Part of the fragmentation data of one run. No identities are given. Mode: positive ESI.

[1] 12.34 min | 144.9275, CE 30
82.998(15) 85.891(15) 102.079(16) 142.189(13) 144.927(100)

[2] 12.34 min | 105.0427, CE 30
56.502(87) 58.017(100) 59.644(92) 62.486(93) 64.321(96)
77.086(90) 84.756(91) 86.549(97)

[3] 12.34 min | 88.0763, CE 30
59.050(17) 70.066(50) 88.076(100)

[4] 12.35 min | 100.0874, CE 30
56.050(9) 57.045(4) 83.061(100) 100.087(47)

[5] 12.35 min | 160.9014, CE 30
78.956(2) 160.902(100)

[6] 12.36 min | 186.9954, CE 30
104.993(100)

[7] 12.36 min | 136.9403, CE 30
57.050(73) 97.853(100)

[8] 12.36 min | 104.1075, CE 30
58.066(5) 59.074(1) 60.082(43) 104.108(100)

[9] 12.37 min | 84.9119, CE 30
84.912(100) 85.077(1)

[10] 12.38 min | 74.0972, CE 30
56.050(37) 57.034(20) 57.045(2) 58.066(1) 59.074(1)
70.066(3) 74.097(100)

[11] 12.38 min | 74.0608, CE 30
56.050(100) 57.034(52) 58.066(4) 59.074(2) 70.066(8)
74.061(83)

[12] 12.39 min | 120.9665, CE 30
70.939(85) 81.942(100) 83.937(88)

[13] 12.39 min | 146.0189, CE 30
60.082(40) 85.896(2) 87.045(100)

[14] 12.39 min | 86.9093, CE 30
86.909(100) 87.092(1)

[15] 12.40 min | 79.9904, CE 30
53.039(100) 62.227(45) 75.133(43)

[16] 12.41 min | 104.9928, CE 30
60.081(100) 61.085(97) 61.087(43) 91.895(44)

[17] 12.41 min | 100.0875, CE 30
56.050(11) 57.045(4) 83.061(100) 100.087(46)

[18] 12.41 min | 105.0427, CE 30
50.307(14) 50.485(19) 60.081(55) 61.085(100) 63.612(16)
66.697(16) 67.290(19) 94.539(16)

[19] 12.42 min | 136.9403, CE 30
73.966(100) 112.968(96)

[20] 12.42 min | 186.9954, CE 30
104.993(100)

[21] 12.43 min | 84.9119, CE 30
84.912(100)

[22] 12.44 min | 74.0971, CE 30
56.050(42) 57.034(21) 57.045(3) 58.066(2) 59.074(2)
70.066(2) 74.097(100)

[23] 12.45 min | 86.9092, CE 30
86.909(100)

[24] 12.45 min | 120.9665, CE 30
51.641(100) 61.663(98) 75.789(95) 117.031(100)

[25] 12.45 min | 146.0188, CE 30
60.081(40) 87.045(100) 96.022(2)

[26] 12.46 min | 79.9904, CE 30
53.039(100) 57.031(56) 61.323(54) 66.184(53) 69.793(65)
73.375(69)

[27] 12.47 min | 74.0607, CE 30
56.050(100) 57.034(48) 58.066(4) 59.074(4) 70.066(6)
74.061(78)

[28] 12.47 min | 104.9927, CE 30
51.628(31) 60.082(75) 61.085(100) 75.700(34) 77.191(38)

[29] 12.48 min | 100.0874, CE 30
56.050(9) 57.045(4) 83.061(100) 100.087(48)

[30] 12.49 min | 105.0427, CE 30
60.082(76) 61.085(100) 78.993(33)

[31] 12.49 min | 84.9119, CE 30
84.912(100) 84.962(1)

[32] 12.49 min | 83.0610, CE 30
54.035(1) 55.030(2) 55.055(1) 56.050(6) 83.061(100)

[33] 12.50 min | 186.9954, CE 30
104.993(100)

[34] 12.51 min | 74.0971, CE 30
56.050(43) 57.034(24) 58.066(2) 59.074(1) 70.066(2)
74.097(100)

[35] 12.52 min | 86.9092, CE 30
86.909(100)

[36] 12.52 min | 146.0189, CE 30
50.271(6) 52.813(6) 53.318(7) 57.418(5) 60.081(46)
71.470(6) 80.141(6) 87.045(100) 88.806(5) 125.414(5)

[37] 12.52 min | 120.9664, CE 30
57.478(91) 68.869(82) 72.096(80) 72.654(78) 79.426(100)
91.221(82) 95.483(73) 100.915(88) 113.206(88)

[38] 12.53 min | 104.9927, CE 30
59.069(44) 60.081(97) 61.085(100) 72.882(42) 73.010(40)

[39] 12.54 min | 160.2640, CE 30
55.055(13) 60.082(59) 83.050(12) 101.060(100)

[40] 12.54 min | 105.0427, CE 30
60.023(26) 60.081(54) 61.085(100) 85.893(26)

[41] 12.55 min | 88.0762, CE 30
70.066(67) 71.050(17) 81.979(10) 88.076(100)

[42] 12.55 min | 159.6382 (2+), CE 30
55.055(12) 60.082(57) 83.050(12) 101.060(100)

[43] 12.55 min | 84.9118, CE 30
84.912(100)

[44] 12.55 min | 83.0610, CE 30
54.034(1) 55.030(1) 55.055(2) 56.050(5) 83.061(100)

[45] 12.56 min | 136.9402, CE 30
66.922(100)

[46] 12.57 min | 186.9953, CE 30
104.993(100)

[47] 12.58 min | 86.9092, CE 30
86.909(100)

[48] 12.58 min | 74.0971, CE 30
56.050(42) 57.034(21) 59.074(1) 70.066(2) 74.097(100)

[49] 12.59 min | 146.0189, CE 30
60.082(48) 87.045(100) 94.935(9) 138.897(10)

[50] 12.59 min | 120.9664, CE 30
56.502(92) 59.655(96) 63.537(100) 65.108(87) 89.052(86)
103.597(88) 110.004(93)

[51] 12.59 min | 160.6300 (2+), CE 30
55.055(17) 59.050(2) 60.082(65) 61.085(4) 83.050(14)
101.060(100) 102.063(10)

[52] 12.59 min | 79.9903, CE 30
53.003(39) 53.039(100) 53.959(37) 56.814(41) 58.721(47)
73.167(40)

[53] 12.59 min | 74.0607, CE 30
56.050(100) 57.034(48) 58.066(4) 59.074(3) 70.066(6)
74.061(83)

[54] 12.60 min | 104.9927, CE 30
58.942(40) 60.082(100) 61.085(85)

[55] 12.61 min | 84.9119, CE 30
84.912(100)

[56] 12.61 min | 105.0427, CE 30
60.082(70) 61.085(100) 94.071(26) 101.098(25)

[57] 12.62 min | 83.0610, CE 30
54.035(1) 55.030(1) 55.055(1) 56.050(5) 83.061(100)

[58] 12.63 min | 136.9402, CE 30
94.066(100) 103.125(61) 106.065(63)

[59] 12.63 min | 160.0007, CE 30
55.055(12) 60.082(57) 83.050(12) 101.060(100)

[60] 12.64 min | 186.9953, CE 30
104.993(100)

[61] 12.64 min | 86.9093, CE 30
86.909(100)

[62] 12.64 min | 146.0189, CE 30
60.081(32) 87.045(100)

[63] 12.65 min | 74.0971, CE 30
56.050(44) 57.034(22) 58.066(1) 70.066(3) 74.097(100)

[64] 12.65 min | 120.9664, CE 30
54.857(90) 55.704(91) 56.575(87) 62.544(93) 66.262(97)
73.032(100) 73.740(99) 101.210(88) 112.743(94)

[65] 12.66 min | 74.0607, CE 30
56.050(100) 57.034(51) 58.066(2) 59.074(2) 70.066(7)
74.061(88)

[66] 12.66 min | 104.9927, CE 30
60.081(100) 61.085(74) 92.910(41)

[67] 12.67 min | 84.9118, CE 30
84.912(100)

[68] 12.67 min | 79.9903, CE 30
51.650(46) 53.039(100) 55.933(38) 68.519(39)

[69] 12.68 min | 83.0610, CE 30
54.035(1) 55.030(1) 55.055(1) 56.050(6) 83.061(100)

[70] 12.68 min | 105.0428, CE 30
60.082(56) 61.006(24) 61.085(100) 81.965(27) 83.097(26)

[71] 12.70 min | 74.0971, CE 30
56.050(39) 57.034(21) 58.066(1) 59.074(1) 70.066(2)
74.097(100)

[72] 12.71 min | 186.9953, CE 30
104.993(100)

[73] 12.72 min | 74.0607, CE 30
56.050(100) 57.034(50) 58.066(3) 70.066(4) 74.061(92)

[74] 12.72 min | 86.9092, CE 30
70.066(1) 86.909(100)

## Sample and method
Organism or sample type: Mus musculus
Instrument: Thermo Q Exactive HF-X Orbitrap
Run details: method: HILIC positive mode; genotype: wild type; treatment: fed (control); extract: acetonitrile/methanol/water 4/4/2; material: Liver
Data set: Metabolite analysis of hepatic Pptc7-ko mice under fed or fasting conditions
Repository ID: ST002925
